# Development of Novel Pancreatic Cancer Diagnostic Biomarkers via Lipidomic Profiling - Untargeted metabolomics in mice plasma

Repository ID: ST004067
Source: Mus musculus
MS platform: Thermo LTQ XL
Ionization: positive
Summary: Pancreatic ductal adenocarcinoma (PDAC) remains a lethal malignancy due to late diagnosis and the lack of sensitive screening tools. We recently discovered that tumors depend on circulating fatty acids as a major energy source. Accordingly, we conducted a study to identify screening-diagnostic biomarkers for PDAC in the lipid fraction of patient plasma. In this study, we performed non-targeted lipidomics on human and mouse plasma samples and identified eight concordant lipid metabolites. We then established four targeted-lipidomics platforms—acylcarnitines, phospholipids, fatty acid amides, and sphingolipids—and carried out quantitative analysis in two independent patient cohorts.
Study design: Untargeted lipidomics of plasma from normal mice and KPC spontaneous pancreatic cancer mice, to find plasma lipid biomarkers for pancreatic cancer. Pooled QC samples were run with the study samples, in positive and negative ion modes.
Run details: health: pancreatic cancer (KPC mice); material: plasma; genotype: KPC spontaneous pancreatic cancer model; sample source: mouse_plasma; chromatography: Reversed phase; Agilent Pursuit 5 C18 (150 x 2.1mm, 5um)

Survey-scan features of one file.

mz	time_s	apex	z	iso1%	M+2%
279.157	424	5.2e5	-	-	-
145.904	424	4.1e5	-	-	-
391.282	424	3.2e5	-	-	-
149.022	424	4.0e5	-	-	-
272.293	424	1.1e6	-	-	-
794.601	424	4.9e5	-	-	-
209.050	424	3.1e5	-	-	-
284.293	424	3.1e5	-	-	-
259.281	426	6.0e5	-	-	-
834.596	428	8.0e5	1	51	-
734.565	428	3.5e5	-	-	-
760.582	431	1.4e6	1	49	-
273.296	434	1.6e5	-	-	-
810.596	438	1.5e6	1	47	12
383.365	439	2.4e5	-	-	-
185.092	441	3.3e5	-	-	-
143.045	441	2.1e5	-	-	-
115.014	441	1.8e5	-	-	-
179.062	441	1.5e5	-	-	-
808.578	443	2.5e5	-	-	-
786.596	454	2.1e6	1	51	13
421.399	454	3.0e5	-	-	-
259.201	460	5.6e5	-	-	-
259.281	461	3.5e5	-	-	-
115.260	463	2.7e5	-	-	-
480.511	466	3.8e6	-	-	-
812.612	466	4.1e5	-	-	-
481.515	468	1.3e6	-	-	-
272.293	471	9.3e5	-	-	-
104.106	471	5.8e5	-	-	-
195.035	471	4.2e5	-	-	-
122.125	471	3.1e5	-	-	-
135.101	476	5.3e5	-	-	-
143.045	478	4.5e5	-	-	-
185.092	479	6.0e5	-	-	-
259.262	479	5.3e5	-	-	-
259.189	480	1.1e6	-	-	-
259.281	481	5.2e5	-	-	-
494.527	483	1.1e6	-	-	-
259.200	483	1.0e6	-	-	-
